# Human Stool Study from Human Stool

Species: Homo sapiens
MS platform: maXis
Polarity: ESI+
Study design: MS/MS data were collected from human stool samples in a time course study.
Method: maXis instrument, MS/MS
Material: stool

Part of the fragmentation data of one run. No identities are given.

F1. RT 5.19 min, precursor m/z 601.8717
102.0706 : 105
124.0837 : 129
131.0734 : 56
133.0897 : 999
134.0924 : 92
144.0802 : 700
155.1027 : 112
166.0935 : 405
175.1010 : 86
177.1164 : 845
178.1195 : 78
188.1079 : 209
210.1201 : 112
221.1429 : 272
232.1336 : 50
240.1175 : 61
262.1329 : 56
265.1707 : 77
277.1066 : 50
309.1949 : 56
331.1758 : 55
479.2575 : 76
523.2843 : 55
579.3293 : 65

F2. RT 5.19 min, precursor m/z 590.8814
102.0708 : 158
117.0947 : 37
124.0844 : 98
131.0743 : 55
133.0895 : 999
134.0924 : 65
144.0805 : 305
146.0986 : 56
155.1024 : 130
166.0935 : 203
168.1089 : 30
175.1003 : 67
177.1162 : 568
178.1210 : 40
188.1077 : 88
199.0980 : 30
199.1299 : 54
210.1227 : 28
221.1427 : 173
265.1735 : 37
283.1834 : 31
287.1547 : 31
303.1468 : 39
331.1806 : 32
393.2179 : 30
479.2555 : 46
523.2836 : 30
569.3264 : 40

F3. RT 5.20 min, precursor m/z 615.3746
102.0711 : 140
117.0946 : 43
124.0847 : 88
131.0728 : 72
133.0902 : 999
134.0934 : 83
144.0813 : 663
146.0974 : 71
155.1036 : 121
166.0944 : 308
175.1005 : 47
177.1171 : 804
178.1200 : 73
188.1078 : 152
199.0990 : 41
199.1291 : 47
210.1231 : 55
221.1439 : 218
243.1262 : 34
265.1711 : 62
283.1817 : 43
303.1504 : 34
331.1819 : 42
481.2761 : 34
551.3145 : 40
567.3092 : 40
595.3484 : 34
611.3452 : 44

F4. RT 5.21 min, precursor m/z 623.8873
102.0705 : 60
122.0679 : 50
124.0856 : 58
133.0903 : 999
134.0933 : 80
144.0810 : 672
155.1022 : 86
166.0951 : 549
177.1171 : 822
178.1210 : 69
188.1083 : 291
210.1217 : 124
221.1441 : 279
222.1472 : 49
232.1360 : 74
265.1718 : 115
287.1541 : 55
419.2370 : 57
479.2572 : 50
507.2882 : 71
523.2862 : 54
569.3293 : 49
622.0463 : 330

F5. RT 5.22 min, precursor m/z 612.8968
102.0707 : 136
117.0952 : 37
124.0847 : 124
131.0741 : 54
133.0903 : 999
134.0938 : 62
144.0814 : 423
146.0971 : 83
155.1031 : 146
166.0943 : 253
175.1019 : 49
177.1171 : 738
178.1206 : 45
188.1081 : 100
199.1309 : 53
210.1221 : 39
221.1441 : 209
243.1259 : 32
265.1717 : 70
287.1542 : 44
309.1994 : 29
331.1807 : 28
347.1779 : 30
375.2055 : 29
468.2610 : 51
479.2570 : 33
523.2869 : 28
611.3382 : 32

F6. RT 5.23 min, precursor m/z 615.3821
102.0722 : 91
117.0950 : 39
122.0698 : 37
124.0861 : 88
131.0754 : 50
133.0918 : 999
134.0944 : 69
144.0824 : 485
146.0997 : 50
155.1042 : 75
166.0962 : 230
175.1033 : 66
177.1188 : 661
178.1216 : 65
188.1099 : 131
199.1010 : 46
210.1241 : 46
221.1465 : 162
222.1496 : 37
243.1290 : 33
265.1735 : 49
287.1562 : 36
331.1812 : 39
391.2088 : 36
479.2633 : 35
523.2935 : 38
569.3344 : 37
613.3599 : 41

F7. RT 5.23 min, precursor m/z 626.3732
133.0911 : 63
144.0828 : 48
166.0965 : 30
177.1187 : 37
188.1094 : 12
210.1244 : 6
221.1466 : 10
232.1383 : 5
265.1725 : 5
623.3639 : 26
623.8665 : 28
624.3656 : 18
624.8696 : 7
626.3743 : 999

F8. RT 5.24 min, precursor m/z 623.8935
102.0720 : 72
124.0869 : 53
133.0915 : 999
134.0947 : 74
144.0825 : 539
155.1037 : 98
166.0955 : 380
175.1042 : 55
177.1190 : 742
178.1210 : 76
188.1094 : 217
210.1236 : 111
221.1458 : 220
232.1373 : 43
243.1286 : 45
265.1739 : 66
287.1569 : 46
331.1824 : 50
437.2547 : 47
601.3463 : 44
622.0518 : 329

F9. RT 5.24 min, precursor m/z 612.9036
102.0719 : 151
124.0864 : 137
131.0740 : 42
133.0915 : 999
134.0940 : 79
144.0823 : 404
146.0993 : 78
155.1051 : 144
159.1062 : 29
166.0956 : 178
175.1025 : 83
177.1188 : 653
178.1220 : 62
188.1102 : 103
199.1014 : 43
199.1315 : 52
221.1472 : 170
243.1289 : 35
265.1733 : 51
309.2014 : 38
344.1856 : 30
468.2633 : 58
479.2596 : 36
523.2929 : 41
551.3234 : 30
593.3524 : 43
595.3541 : 31
611.3527 : 45

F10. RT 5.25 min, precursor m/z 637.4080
102.0742 : 119
117.0993 : 60
124.0879 : 91
131.0776 : 82
133.0941 : 999
134.0968 : 97
144.0856 : 605
146.1016 : 47
155.1081 : 156
166.0999 : 378
175.1066 : 48
177.1224 : 878
178.1248 : 76
188.1124 : 185
199.1053 : 50
199.1361 : 76
210.1280 : 86
221.1513 : 268
265.1790 : 90
309.2069 : 45
331.1908 : 65
375.2194 : 48
391.2169 : 53
435.2427 : 38
507.3071 : 43
611.3593 : 50
613.3773 : 41
634.3732 : 40

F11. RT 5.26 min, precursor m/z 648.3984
133.0939 : 51
134.0974 : 5
144.0853 : 47
166.0997 : 30
177.1229 : 38
178.1262 : 7
188.1135 : 21
210.1281 : 10
221.1515 : 13
265.1786 : 6
645.3912 : 31
645.8915 : 35
646.3903 : 23
648.4011 : 999

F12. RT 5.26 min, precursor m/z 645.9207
102.0743 : 52
124.0885 : 69
131.0777 : 50
133.0941 : 999
134.0976 : 78
144.0854 : 734
166.1000 : 499
177.1225 : 671
178.1261 : 62
188.1138 : 274
199.1052 : 53
210.1275 : 100
221.1507 : 223
222.1553 : 46
232.1414 : 61
254.1563 : 54
265.1788 : 68
287.1632 : 52
331.1903 : 60
419.2456 : 55
551.3351 : 54
595.3668 : 48

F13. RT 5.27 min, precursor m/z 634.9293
102.0740 : 114
117.0983 : 39
124.0879 : 121
131.0783 : 77
133.0944 : 999
134.0975 : 74
144.0853 : 463
146.1019 : 69
155.1079 : 111
166.0994 : 290
175.1060 : 60
177.1225 : 800
178.1254 : 63
188.1134 : 143
199.1056 : 30
199.1363 : 43
210.1276 : 49
221.1512 : 232
232.1400 : 29
243.1331 : 31
265.1794 : 68
287.1625 : 28
309.2072 : 40
331.1889 : 39
419.2487 : 27
523.3002 : 29
567.3329 : 26
569.3514 : 31

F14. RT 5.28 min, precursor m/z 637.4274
102.0773 : 146
124.0913 : 73
131.0824 : 62
133.0984 : 999
134.1010 : 78
144.0896 : 621
146.1068 : 44
155.1119 : 75
166.1048 : 327
175.1113 : 58
177.1278 : 771
178.1308 : 79
188.1196 : 141
199.1121 : 38
199.1417 : 41
210.1348 : 50
221.1576 : 209
243.1397 : 32
265.1861 : 68
287.1719 : 42
331.1997 : 40
435.2592 : 36
463.2905 : 37
479.2879 : 34
510.2688 : 37
523.3167 : 32
567.3486 : 33
613.3908 : 42

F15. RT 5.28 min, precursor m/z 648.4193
133.0977 : 48
134.1010 : 5
144.0897 : 38
166.1038 : 21
177.1277 : 40
188.1190 : 15
210.1344 : 8
221.1571 : 11
645.4092 : 35
645.9113 : 31
646.4115 : 20
646.9094 : 6
648.4203 : 999

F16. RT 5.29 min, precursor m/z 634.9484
102.0768 : 118
111.0826 : 31
124.0911 : 100
131.0817 : 55
133.0983 : 999
134.1010 : 75
144.0896 : 395
146.1067 : 47
155.1123 : 130
166.1046 : 242
175.1117 : 47
177.1277 : 738
178.1311 : 57
188.1189 : 108
199.1424 : 39
210.1327 : 35
219.1427 : 30
221.1570 : 204
243.1411 : 30
265.1878 : 68
287.1703 : 37
393.2400 : 29
419.2575 : 38
435.2565 : 31
479.2893 : 32
510.2674 : 58
525.3350 : 30
613.3967 : 31

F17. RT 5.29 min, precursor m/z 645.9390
102.0771 : 83
117.1019 : 45
124.0916 : 109
133.0979 : 999
134.1003 : 67
144.0893 : 696
146.1070 : 94
155.1116 : 106
166.1045 : 500
175.1113 : 58
177.1273 : 793
178.1312 : 94
188.1187 : 217
210.1343 : 165
221.1572 : 288
232.1485 : 76
265.1873 : 70
287.1713 : 53
309.2164 : 46
375.2314 : 50
569.3649 : 46
613.3932 : 64

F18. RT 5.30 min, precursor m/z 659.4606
102.0805 : 77
122.0779 : 34
124.0956 : 78
131.0866 : 48
133.1021 : 999
134.1061 : 100
144.0938 : 602
146.1100 : 67
155.1180 : 105
166.1091 : 401
175.1163 : 61
177.1325 : 914
178.1344 : 65
188.1252 : 218
210.1391 : 74
221.1641 : 272
222.1668 : 35
232.1566 : 36
243.1476 : 42
265.1971 : 76
287.1802 : 48
309.2258 : 35
331.2119 : 39
419.2729 : 55
463.3014 : 39
567.3668 : 39
656.4252 : 43
657.4351 : 70

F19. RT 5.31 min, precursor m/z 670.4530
133.1023 : 43
144.0937 : 43
166.1094 : 29
177.1328 : 41
188.1248 : 18
210.1401 : 7
221.1639 : 15
232.1568 : 5
667.4439 : 44
667.9468 : 35
668.4482 : 29
668.9479 : 8
670.4557 : 999

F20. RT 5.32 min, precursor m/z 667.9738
102.0804 : 50
131.0864 : 74
133.1021 : 999
134.1058 : 86
144.0938 : 727
155.1174 : 51
166.1095 : 535
175.1172 : 62
177.1330 : 780
178.1359 : 106
188.1251 : 285
210.1405 : 180
221.1640 : 286
232.1561 : 157
243.1477 : 65
254.1711 : 55
265.1938 : 78
523.3299 : 54
611.3962 : 49
645.4290 : 51
655.4247 : 50
657.4446 : 60

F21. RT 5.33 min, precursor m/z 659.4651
102.0809 : 91
117.1059 : 37
122.0793 : 37
124.0957 : 57
131.0869 : 46
133.1028 : 999
134.1060 : 65
144.0945 : 424
146.1115 : 40
155.1180 : 78
166.1099 : 283
175.1178 : 47
177.1337 : 694
178.1378 : 62
188.1262 : 114
199.1185 : 34
199.1489 : 34
210.1416 : 58
221.1649 : 186
265.1962 : 49
309.2263 : 49
331.2116 : 33
375.2426 : 41
393.2563 : 30
523.3333 : 33
567.3658 : 34
569.3828 : 30
657.4418 : 37

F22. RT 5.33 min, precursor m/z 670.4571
133.1026 : 53
134.1054 : 5
144.0942 : 42
166.1096 : 31
177.1333 : 37
178.1355 : 6
188.1246 : 17
210.1414 : 8
221.1646 : 15
232.1575 : 7
667.4471 : 44
667.9496 : 45
668.4504 : 27
668.9508 : 8
670.4586 : 999

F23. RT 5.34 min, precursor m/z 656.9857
102.0803 : 118
113.0746 : 25
117.1054 : 32
124.0959 : 106
131.0864 : 60
133.1028 : 999
134.1059 : 49
144.0947 : 420
146.1113 : 55
155.1179 : 134
166.1100 : 266
175.1170 : 67
177.1339 : 779
178.1362 : 50
188.1254 : 116
199.1178 : 30
199.1491 : 50
210.1401 : 35
221.1646 : 232
243.1503 : 38
265.1966 : 77
309.2270 : 44
331.2119 : 29
375.2436 : 34
479.3046 : 26
525.3472 : 27
567.3691 : 28
655.4272 : 39

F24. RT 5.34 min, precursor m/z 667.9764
102.0817 : 84
124.0957 : 109
131.0870 : 41
133.1025 : 999
134.1051 : 87
144.0946 : 585
146.1114 : 74
155.1176 : 97
166.1102 : 364
175.1172 : 75
177.1337 : 777
178.1364 : 63
188.1258 : 245
199.1173 : 41
199.1499 : 47
210.1419 : 115
221.1658 : 219
232.1567 : 55
265.1953 : 65
309.2284 : 47
375.2422 : 60
435.2767 : 45
463.3044 : 38
613.4108 : 37

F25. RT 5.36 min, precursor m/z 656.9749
102.0789 : 132
113.0720 : 36
117.1033 : 54
124.0945 : 141
131.0843 : 100
133.1003 : 999
134.1040 : 57
144.0918 : 517
146.1089 : 50
155.1149 : 131
166.1071 : 378
175.1141 : 71
177.1307 : 646
178.1328 : 55
188.1222 : 133
199.1473 : 54
210.1377 : 56
221.1620 : 271
232.1497 : 31
265.1924 : 58
331.2059 : 72
349.2178 : 33
375.2352 : 43
437.2799 : 34
498.3097 : 52
569.3693 : 34
611.3865 : 35
655.4189 : 39

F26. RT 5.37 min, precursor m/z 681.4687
102.0792 : 66
117.1035 : 36
122.0773 : 36
124.0944 : 96
131.0850 : 47
133.1008 : 999
134.1038 : 83
144.0927 : 614
146.1098 : 43
155.1151 : 99
166.1074 : 401
175.1140 : 61
177.1311 : 753
178.1344 : 82
188.1228 : 173
199.1138 : 38
199.1454 : 42
210.1372 : 70
221.1613 : 225
232.1534 : 42
243.1458 : 40
265.1920 : 59
309.2226 : 43
331.2065 : 35
375.2375 : 37
479.2956 : 36
613.4010 : 36
657.4344 : 36

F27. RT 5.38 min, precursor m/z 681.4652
102.0785 : 103
122.0762 : 30
124.0934 : 87
131.0839 : 59
133.0998 : 999
134.1031 : 64
144.0915 : 472
146.1084 : 34
155.1146 : 61
166.1063 : 305
175.1139 : 55
177.1297 : 720
178.1333 : 82
188.1213 : 148
199.1447 : 44
210.1360 : 78
221.1602 : 215
232.1514 : 31
243.1435 : 34
265.1892 : 56
287.1747 : 43
309.2216 : 33
331.2051 : 31
481.3074 : 36
523.3239 : 33
525.3346 : 31
569.3716 : 32
657.4276 : 42

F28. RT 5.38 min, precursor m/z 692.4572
133.0997 : 61
134.1037 : 7
144.0912 : 44
155.1141 : 5
166.1065 : 31
177.1295 : 47
178.1336 : 7
188.1214 : 15
210.1367 : 9
221.1598 : 14
232.1530 : 6
265.1907 : 5
689.4472 : 62
689.9495 : 56
690.4506 : 32
690.9489 : 10
692.4586 : 999

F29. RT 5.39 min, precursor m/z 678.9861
102.0785 : 95
113.0703 : 31
117.1035 : 37
124.0937 : 95
131.0841 : 60
133.0996 : 999
134.1023 : 72
144.0913 : 420
146.1087 : 66
155.1137 : 101
166.1064 : 311
175.1134 : 58
177.1296 : 621
178.1333 : 55
188.1220 : 140
199.1139 : 30
199.1442 : 70
210.1360 : 57
221.1595 : 202
265.1906 : 57
287.1729 : 31
309.2209 : 38
331.2045 : 28
419.2653 : 25
463.2941 : 26
569.3719 : 27
639.4219 : 26
657.4322 : 34

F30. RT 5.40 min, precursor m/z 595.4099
126.1045 : 34
166.1032 : 73
180.1200 : 36
303.2003 : 23
343.1993 : 29
344.2068 : 81
345.2168 : 636
346.2191 : 168
347.2209 : 20
470.3144 : 999
471.3160 : 388
472.3176 : 57
595.4105 : 651

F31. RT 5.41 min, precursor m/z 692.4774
102.0786 : 280
111.0841 : 37
113.0724 : 21
115.0882 : 23
117.1031 : 43
124.0932 : 219
131.0840 : 54
133.0999 : 999
134.1031 : 56
144.0908 : 73
146.1084 : 187
155.1145 : 252
159.1171 : 28
166.1063 : 54
168.1231 : 69
175.1138 : 62
177.1303 : 627
178.1335 : 57
199.1447 : 70
219.1453 : 22
221.1597 : 136
265.1896 : 36
689.4490 : 115
689.9498 : 82
690.4538 : 60

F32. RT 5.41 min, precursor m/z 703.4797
102.0781 : 74
117.1031 : 33
122.0759 : 36
124.0928 : 76
131.0842 : 52
133.0998 : 999
134.1032 : 69
144.0917 : 595
146.1084 : 53
155.1141 : 89
166.1066 : 417
175.1138 : 64
177.1301 : 696
178.1325 : 74
188.1219 : 214
199.1152 : 32
199.1448 : 33
210.1370 : 87
221.1602 : 229
232.1516 : 48
243.1442 : 36
265.1903 : 62
287.1741 : 37
309.2199 : 39
331.2032 : 39
375.2348 : 32
419.2653 : 32
701.4592 : 41

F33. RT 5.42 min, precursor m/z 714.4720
124.0941 : 6
133.0999 : 58
134.1032 : 7
144.0912 : 45
166.1066 : 38
177.1302 : 44
188.1220 : 19
210.1375 : 11
221.1603 : 17
232.1520 : 6
711.4645 : 113
711.9666 : 83
712.4674 : 50
712.9672 : 18
714.4743 : 999

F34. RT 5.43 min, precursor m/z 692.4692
102.0756 : 303
111.0824 : 40
113.0682 : 34
117.1001 : 55
124.0899 : 262
131.0800 : 62
133.0961 : 999
134.0983 : 65
144.0880 : 25
146.1044 : 167
155.1101 : 227
159.1119 : 29
166.1014 : 24
168.1176 : 48
175.1100 : 68
177.1246 : 511
178.1271 : 48
199.1389 : 66
219.1377 : 23
221.1537 : 90
265.1830 : 25
689.4266 : 39
689.9278 : 30
690.4265 : 20

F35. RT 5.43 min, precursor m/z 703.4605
102.0757 : 80
122.0733 : 40
124.0896 : 67
131.0797 : 44
133.0961 : 999
134.0990 : 87
144.0872 : 632
146.1042 : 48
155.1099 : 102
166.1017 : 405
175.1078 : 66
177.1247 : 783
178.1279 : 82
188.1158 : 180
199.1399 : 50
210.1295 : 130
221.1534 : 256
232.1448 : 42
265.1830 : 60
287.1670 : 35
309.2121 : 46
331.1961 : 37
419.2550 : 42
479.2793 : 35
481.2938 : 38
523.3086 : 35
657.4131 : 50
701.4396 : 48

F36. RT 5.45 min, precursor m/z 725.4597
102.0741 : 52
117.0974 : 45
124.0873 : 55
131.0773 : 53
133.0934 : 999
134.0963 : 71
144.0844 : 528
146.1013 : 49
155.1067 : 90
166.0984 : 421
175.1054 : 69
177.1213 : 651
178.1246 : 69
188.1124 : 213
199.1028 : 28
199.1343 : 38
210.1250 : 102
221.1492 : 200
232.1394 : 46
265.1764 : 62
287.1606 : 43
309.2061 : 36
331.1893 : 37
463.2759 : 30
525.3123 : 33
613.3670 : 32
655.3831 : 27
657.3985 : 28

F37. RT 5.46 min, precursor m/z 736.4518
124.0868 : 6
133.0931 : 69
134.0968 : 6
144.0845 : 46
166.0985 : 36
177.1211 : 49
178.1245 : 6
188.1128 : 23
210.1266 : 13
221.1503 : 21
232.1409 : 7
265.1771 : 5
733.4436 : 121
733.9460 : 99
734.4485 : 56
734.9486 : 19
736.4538 : 999

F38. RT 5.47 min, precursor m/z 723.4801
102.0737 : 86
113.0666 : 28
117.0985 : 43
124.0874 : 89
131.0773 : 51
133.0934 : 999
134.0969 : 67
144.0843 : 596
146.1015 : 59
155.1071 : 103
166.0987 : 362
175.1052 : 81
177.1212 : 746
178.1244 : 65
188.1128 : 213
199.1348 : 48
210.1264 : 100
221.1494 : 229
232.1416 : 41
243.1633 : 29
265.1778 : 79
287.1610 : 33
309.2060 : 44
331.1874 : 41
435.2385 : 34
569.3427 : 29
657.3983 : 30
701.4268 : 31

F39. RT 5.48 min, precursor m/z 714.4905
102.0770 : 262
111.0818 : 39
113.0693 : 33
117.1010 : 38
124.0914 : 273
131.0813 : 46
133.0975 : 999
134.1007 : 65
144.0896 : 34
146.1057 : 149
155.1117 : 231
159.1152 : 24
168.1204 : 71
175.1100 : 56
177.1270 : 497
178.1296 : 43
199.1416 : 48
219.1400 : 24
221.1562 : 93
265.1861 : 27
711.4510 : 44
711.9547 : 30

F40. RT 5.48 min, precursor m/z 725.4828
102.0764 : 79
117.1004 : 34
124.0912 : 72
131.0818 : 49
133.0974 : 999
134.1000 : 92
144.0888 : 521
146.1059 : 40
155.1120 : 69
166.1039 : 421
175.1104 : 63
177.1270 : 716
178.1310 : 81
188.1188 : 181
199.1396 : 53
210.1326 : 80
221.1560 : 222
232.1485 : 60
265.1852 : 74
309.2152 : 40
331.1983 : 47
375.2307 : 35
419.2605 : 32
507.3181 : 35
525.3271 : 36
611.3738 : 33
613.3925 : 31
701.4480 : 36

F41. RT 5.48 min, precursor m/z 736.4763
102.0766 : 45
111.0831 : 8
113.0686 : 8
117.1011 : 11
124.0911 : 43
131.0807 : 12
133.0973 : 275
134.1005 : 22
144.0889 : 64
146.1062 : 32
155.1114 : 62
159.1138 : 8
166.1030 : 44
168.1194 : 11
175.1091 : 22
177.1264 : 170
178.1295 : 17
188.1179 : 24
199.1409 : 26
210.1332 : 15
221.1559 : 44
232.1468 : 10
265.1850 : 16
733.4656 : 124
733.9676 : 86
734.4669 : 54
734.9722 : 18
736.4754 : 999

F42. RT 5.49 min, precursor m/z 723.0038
102.0775 : 117
113.0703 : 28
117.1012 : 65
122.0744 : 34
124.0908 : 109
131.0809 : 99
133.0973 : 999
134.1005 : 55
144.0889 : 481
146.1057 : 74
155.1109 : 128
166.1034 : 338
175.1107 : 72
177.1268 : 746
178.1296 : 82
188.1179 : 170
199.1404 : 65
210.1336 : 87
221.1557 : 212
232.1464 : 43
243.1401 : 36
265.1851 : 65
283.1959 : 42
309.2149 : 38
375.2305 : 35
567.3434 : 32
655.4025 : 29
683.4345 : 29

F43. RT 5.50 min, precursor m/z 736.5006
102.0762 : 271
111.0827 : 31
113.0690 : 29
117.1008 : 41
124.0904 : 255
131.0806 : 61
133.0967 : 999
134.0995 : 51
144.0874 : 32
146.1049 : 169
155.1111 : 208
159.1140 : 26
166.1021 : 21
168.1190 : 49
175.1094 : 73
177.1255 : 531
178.1286 : 51
199.1399 : 64
221.1553 : 98
265.1841 : 39
733.4601 : 61
733.9642 : 31
734.4641 : 29

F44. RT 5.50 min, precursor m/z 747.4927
102.0766 : 60
113.0696 : 35
117.0999 : 51
124.0904 : 49
131.0804 : 58
133.0965 : 999
134.0997 : 87
144.0878 : 684
146.1041 : 43
155.1107 : 104
166.1024 : 420
175.1094 : 72
177.1257 : 746
178.1286 : 63
188.1167 : 248
199.1395 : 57
210.1318 : 124
221.1544 : 265
222.1591 : 39
232.1465 : 61
265.1837 : 91
287.1676 : 47
309.2137 : 42
331.1965 : 35
375.2248 : 50
657.4172 : 34
701.4432 : 43
745.4715 : 37

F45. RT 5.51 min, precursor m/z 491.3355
102.0765 : 488
111.0816 : 56
113.0689 : 26
115.0848 : 26
117.0999 : 34
124.0906 : 312
131.0795 : 43
133.0968 : 999
134.1000 : 63
146.1051 : 141
155.1104 : 124
159.1132 : 22
175.1094 : 33
177.1255 : 397
178.1287 : 31
221.1541 : 51

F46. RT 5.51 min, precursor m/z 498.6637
102.0761 : 387
111.0815 : 39
115.0845 : 40
117.1012 : 41
124.0905 : 354
131.0808 : 54
133.0965 : 999
134.0998 : 62
144.0877 : 229
146.1048 : 201
155.1101 : 84
166.1021 : 111
168.1192 : 70
175.1099 : 54
177.1253 : 585
178.1287 : 46
190.1342 : 38
199.1089 : 42
221.1548 : 116
265.1830 : 38
287.1669 : 40
305.1795 : 59
331.1962 : 37
349.2088 : 104
393.2384 : 110
437.2674 : 143
481.2975 : 108
496.9688 : 42

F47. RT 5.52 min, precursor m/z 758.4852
102.0768 : 10
117.1003 : 7
124.0902 : 12
131.0801 : 6
133.0961 : 115
134.0997 : 9
144.0878 : 51
146.1044 : 8
155.1107 : 15
166.1028 : 41
175.1097 : 10
177.1257 : 89
178.1288 : 8
188.1167 : 27
199.1410 : 5
210.1313 : 17
221.1545 : 23
232.1465 : 11
265.1833 : 9
755.4769 : 101
755.9781 : 81
756.4798 : 53
756.9813 : 18
758.4865 : 999

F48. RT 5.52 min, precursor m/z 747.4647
102.0718 : 73
113.0653 : 37
117.0960 : 36
122.0695 : 32
124.0853 : 83
131.0755 : 65
133.0918 : 999
134.0950 : 71
144.0826 : 624
146.0999 : 40
155.1050 : 111
166.0964 : 434
175.1022 : 67
177.1189 : 706
178.1218 : 73
188.1094 : 258
199.1304 : 43
210.1236 : 110
221.1462 : 229
222.1517 : 51
232.1382 : 60
243.1294 : 36
265.1740 : 65
287.1568 : 44
309.2011 : 50
331.1852 : 50
479.2639 : 33
745.4431 : 51

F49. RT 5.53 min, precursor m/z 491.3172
89.0643 : 27
102.0724 : 508
111.0778 : 48
113.0635 : 25
117.0965 : 34
124.0858 : 299
131.0749 : 38
133.0914 : 999
134.0940 : 63
146.0992 : 118
155.1050 : 106
159.1073 : 43
168.1128 : 22
174.0790 : 22
175.1015 : 25
177.1190 : 365
178.1211 : 37
196.0915 : 24
221.1454 : 47

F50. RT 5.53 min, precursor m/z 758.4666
102.0722 : 208
111.0777 : 34
113.0649 : 27
117.0959 : 46
124.0861 : 221
131.0755 : 53
133.0917 : 999
134.0943 : 68
144.0823 : 47
146.0997 : 149
155.1051 : 203
159.1072 : 29
161.1224 : 26
166.0955 : 31
168.1128 : 49
175.1026 : 77
177.1191 : 566
178.1223 : 44
188.1103 : 23
190.1269 : 28
199.1320 : 82
219.1304 : 28
221.1463 : 137
265.1755 : 42
755.4475 : 75
755.9503 : 58
756.4523 : 51
758.4565 : 607

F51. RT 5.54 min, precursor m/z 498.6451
89.0632 : 35
102.0721 : 368
117.0957 : 44
124.0859 : 250
131.0750 : 53
133.0913 : 999
134.0944 : 83
144.0829 : 244
146.0996 : 204
155.1040 : 79
166.0957 : 131
168.1127 : 74
175.1021 : 47
177.1186 : 612
178.1206 : 57
199.1009 : 34
221.1458 : 138
243.1296 : 38
287.1595 : 47
305.1668 : 56
331.1835 : 41
349.1939 : 144
393.2243 : 127
435.2359 : 48
437.2506 : 138
463.2693 : 33
479.2626 : 38
481.2803 : 101
